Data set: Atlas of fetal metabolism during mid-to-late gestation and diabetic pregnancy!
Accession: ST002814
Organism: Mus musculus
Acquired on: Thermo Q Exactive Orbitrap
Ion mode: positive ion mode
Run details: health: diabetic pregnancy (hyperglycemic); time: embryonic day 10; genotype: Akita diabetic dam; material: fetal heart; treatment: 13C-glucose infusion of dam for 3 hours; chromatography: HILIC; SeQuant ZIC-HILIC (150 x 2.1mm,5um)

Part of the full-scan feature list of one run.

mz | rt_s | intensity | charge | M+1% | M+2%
98.9834 | 479 | 5.6e4 | - | - | -
448.0906 | 479 | 5.5e4 | - | - | -
596.1575 | 479 | 4.9e4 | - | - | -
263.0880 | 479 | 4.8e4 | - | - | -
238.0456 | 479 | 4.7e4 | - | - | -
519.1801 | 479 | 4.7e4 | - | - | -
595.1602 | 479 | 4.0e4 | - | - | -
499.1638 | 479 | 3.0e4 | - | - | -
155.1071 | 479 | 2.1e4 | - | - | -
158.0841 | 479 | 2.1e4 | - | - | -
657.2763 | 479 | 1.9e4 | - | - | -
491.1587 | 482 | 1.5e5 | - | - | -
203.1146 | 482 | 1.1e5 | - | - | -
175.1086 | 482 | 9.3e4 | - | - | -
315.0807 | 482 | 9.2e4 | - | - | -
305.1020 | 482 | 7.2e4 | - | - | -
148.0482 | 482 | 5.3e4 | - | - | -
441.1488 | 482 | 5.0e4 | - | - | -
331.0457 | 482 | 5.0e4 | - | - | -
331.0706 | 482 | 4.9e4 | - | - | -
361.1548 | 482 | 4.9e4 | - | - | -
175.0720 | 482 | 4.6e4 | - | - | -
758.2088 | 482 | 4.5e4 | - | - | -
146.9808 | 482 | 4.2e4 | - | - | -
164.0921 | 482 | 3.6e4 | - | - | -
184.0002 | 482 | 3.4e4 | - | - | -
296.0913 | 482 | 2.9e4 | - | - | -
184.0564 | 485 | 2.9e5 | - | - | -
399.1308 | 485 | 2.5e5 | - | - | -
359.1489 | 485 | 2.4e5 | - | - | -
125.0000 | 485 | 1.9e5 | - | - | -
148.1080 | 485 | 1.4e5 | - | - | -
88.1129 | 485 | 1.1e5 | - | - | -
477.1621 | 485 | 9.0e4 | - | - | -
148.0861 | 485 | 8.0e4 | - | - | -
148.0525 | 485 | 7.9e4 | - | - | -
202.0714 | 485 | 6.8e4 | - | - | -
86.0962 | 485 | 5.6e4 | - | - | -
367.0670 | 485 | 4.3e4 | - | - | -
109.0607 | 485 | 4.3e4 | - | - | -
515.1063 | 485 | 3.5e4 | - | - | -
499.1447 | 485 | 3.3e4 | - | - | -
131.0344 | 485 | 2.1e4 | - | - | -
493.1242 | 488 | 2.7e5 | 1 | 22 | -
168.0443 | 488 | 2.4e5 | - | - | -
98.9842 | 488 | 1.8e5 | - | - | -
149.0582 | 488 | 1.5e5 | - | - | -
263.0505 | 488 | 1.1e5 | - | - | -
654.2080 | 488 | 1.0e5 | - | - | -
339.1088 | 488 | 8.4e4 | - | - | -
351.1107 | 488 | 7.5e4 | - | - | -
152.0744 | 488 | 7.0e4 | - | - | -
402.1551 | 488 | 4.8e4 | - | - | -
249.1089 | 488 | 3.9e4 | - | - | -
71.0732 | 488 | 3.8e4 | - | - | -
80.9737 | 488 | 3.8e4 | - | - | -
170.1180 | 488 | 3.6e4 | - | - | -
298.0975 | 488 | 2.9e4 | - | - | -
367.0470 | 488 | 2.8e4 | - | - | -
85.0485 | 488 | 2.4e4 | - | - | -
339.1435 | 491 | 2.2e5 | - | - | -
389.1225 | 491 | 2.2e5 | - | - | -
102.0557 | 491 | 2.1e5 | - | - | -
184.0942 | 491 | 1.8e5 | - | - | -
359.1694 | 491 | 1.7e5 | - | - | -
148.0657 | 491 | 1.3e5 | - | - | -
297.5891 | 491 | 1.2e5 | - | - | -
582.2120 | 491 | 1.1e5 | - | - | -
164.0742 | 491 | 9.8e4 | - | - | -
148.0362 | 491 | 9.4e4 | - | - | -
318.0486 | 491 | 9.0e4 | - | - | -
148.1107 | 491 | 8.7e4 | - | - | -
185.1033 | 491 | 6.9e4 | - | - | -
86.0965 | 491 | 6.3e4 | - | - | -
246.0801 | 491 | 5.7e4 | - | - | -
799.2429 | 491 | 5.4e4 | - | - | -
301.1277 | 491 | 5.0e4 | - | - | -
103.0590 | 491 | 4.2e4 | - | - | -
331.1270 | 491 | 4.1e4 | - | - | -
513.1403 | 491 | 3.8e4 | - | - | -
417.1440 | 491 | 3.5e4 | - | - | -
166.1079 | 491 | 3.4e4 | - | - | -
262.0587 | 491 | 2.8e4 | - | - | -
149.0447 | 491 | 2.7e4 | - | - | -
168.1237 | 491 | 2.7e4 | - | - | -
381.1518 | 491 | 2.4e4 | - | - | -
113.0004 | 491 | 1.7e4 | - | - | -
222.0297 | 494 | 2.7e5 | - | - | -
161.1287 | 494 | 8.6e4 | - | - | -
136.0506 | 494 | 8.1e4 | - | - | -
144.9827 | 494 | 8.0e4 | - | - | -
212.1060 | 494 | 6.4e4 | - | - | -
421.1125 | 494 | 4.2e4 | - | - | -
299.3062 | 494 | 4.2e4 | - | - | -
330.1708 | 494 | 3.9e4 | - | - | -
246.1568 | 494 | 3.5e4 | - | - | -
366.0253 | 494 | 3.1e4 | - | - | -
201.1606 | 494 | 3.0e4 | - | - | -
113.0716 | 494 | 2.7e4 | - | - | -
184.0051 | 497 | 2.3e5 | - | - | -
285.1200 | 497 | 1.5e5 | - | - | -
158.0452 | 497 | 1.1e5 | - | - | -
367.1267 | 497 | 9.7e4 | - | - | -
198.0852 | 497 | 7.6e4 | - | - | -
336.1410 | 497 | 7.5e4 | - | - | -
384.1157 | 497 | 6.5e4 | - | - | -
184.2724 | 497 | 5.8e4 | - | - | -
381.1041 | 497 | 5.2e4 | - | - | -
148.0147 | 497 | 5.2e4 | - | - | -
212.0541 | 497 | 4.2e4 | - | - | -
162.0537 | 497 | 3.5e4 | - | - | -
184.0378 | 501 | 1.6e5 | - | - | -
373.1648 | 501 | 1.2e5 | - | - | -
170.0427 | 501 | 1.1e5 | - | - | -
339.0935 | 501 | 1.0e5 | - | - | -
250.0517 | 501 | 9.0e4 | - | - | -
284.0334 | 501 | 8.3e4 | - | - | -
212.1287 | 501 | 7.4e4 | - | - | -
490.1777 | 501 | 7.2e4 | - | - | -
200.0324 | 501 | 6.7e4 | - | - | -
134.0495 | 501 | 3.7e4 | - | - | -
186.1609 | 501 | 3.4e4 | - | - | -
323.1028 | 501 | 3.4e4 | - | - | -
219.0981 | 501 | 3.0e4 | - | - | -
212.0735 | 501 | 2.5e4 | - | - | -
238.0928 | 504 | 1.3e5 | - | - | -
156.0269 | 504 | 1.1e5 | - | - | -
116.0349 | 504 | 1.1e5 | - | - | -
88.0402 | 504 | 1.0e5 | - | - | -
340.0289 | 504 | 9.0e4 | - | - | -
198.0376 | 504 | 6.6e4 | - | - | -
249.0544 | 504 | 6.1e4 | - | - | -
504.1937 | 504 | 6.1e4 | - | - | -
156.0989 | 504 | 5.5e4 | - | - | -
156.0840 | 504 | 5.5e4 | - | - | -
138.0919 | 504 | 5.4e4 | - | - | -
358.1231 | 504 | 5.2e4 | - | - | -
428.1795 | 504 | 5.1e4 | - | - | -
288.0380 | 504 | 4.4e4 | - | - | -
162.0834 | 504 | 3.9e4 | - | - | -
528.1877 | 504 | 3.8e4 | - | - | -
121.0654 | 504 | 3.8e4 | - | - | -
378.0700 | 504 | 3.2e4 | - | - | -
111.0560 | 504 | 2.8e4 | - | - | -
576.1943 | 504 | 2.6e4 | - | - | -
156.0867 | 504 | 2.2e4 | - | - | -
162.0231 | 504 | 1.8e4 | - | - | -
74.0245 | 504 | 1.7e4 | - | - | -
169.1228 | 504 | 1.5e4 | - | - | -
100.0765 | 504 | 1.5e4 | - | - | -
101.0717 | 504 | 1.3e4 | - | - | -
355.0122 | 507 | 9.5e4 | - | - | -
212.0601 | 507 | 7.2e4 | - | - | -
178.0093 | 507 | 6.7e4 | - | - | -
560.0806 | 507 | 6.5e4 | - | - | -
381.0804 | 507 | 6.1e4 | - | - | -
357.0089 | 507 | 5.7e4 | - | - | -
306.0591 | 507 | 5.6e4 | - | - | -
271.1044 | 507 | 5.0e4 | - | - | -
302.0644 | 507 | 4.5e4 | - | - | -
359.0078 | 507 | 3.9e4 | - | - | -
134.0865 | 507 | 3.7e4 | - | - | -
226.0388 | 507 | 3.6e4 | - | - | -
134.0278 | 507 | 3.1e4 | - | - | -
456.2018 | 507 | 2.9e4 | - | - | -
134.0816 | 507 | 2.8e4 | - | - | -
145.0500 | 507 | 2.7e4 | - | - | -
135.0426 | 507 | 1.9e4 | - | - | -
126.1032 | 507 | 1.4e4 | - | - | -
112.0513 | 507 | 1.3e4 | - | - | -
489.1159 | 510 | 1.5e5 | 1 | 22 | -
306.0761 | 510 | 1.0e5 | - | - | -
476.1624 | 510 | 9.7e4 | - | - | -
195.0036 | 510 | 9.7e4 | - | - | -
298.1021 | 510 | 8.0e4 | - | - | -
316.1342 | 510 | 6.9e4 | - | - | -
292.1033 | 510 | 6.5e4 | 1 | 28 | -
260.0883 | 510 | 5.3e4 | - | - | -
116.1077 | 510 | 4.1e4 | - | - | -
156.0707 | 510 | 3.8e4 | - | - | -
190.0478 | 510 | 3.4e4 | - | - | -
276.1682 | 510 | 2.2e4 | - | - | -
308.0650 | 510 | 2.0e4 | - | - | -
328.0577 | 510 | 1.9e4 | - | - | -
314.1271 | 510 | 1.7e4 | - | - | -
221.1138 | 510 | 1.4e4 | - | - | -
247.0935 | 510 | 1.4e4 | - | - | -
561.1990 | 513 | 1.6e5 | 1 | 35 | 16
343.1243 | 513 | 8.4e4 | - | - | -
431.0739 | 513 | 7.8e4 | - | - | -
282.1190 | 513 | 7.3e4 | - | - | -
172.0723 | 513 | 5.3e4 | - | - | -
313.1244 | 513 | 4.7e4 | - | - | -
288.0654 | 513 | 3.9e4 | - | - | -
255.0095 | 513 | 3.2e4 | - | - | -
608.2411 | 513 | 2.8e4 | - | - | -
741.1280 | 513 | 2.3e4 | - | - | -
182.0455 | 513 | 2.1e4 | - | - | -
188.0558 | 513 | 2.1e4 | - | - | -
567.2190 | 513 | 1.8e4 | - | - | -
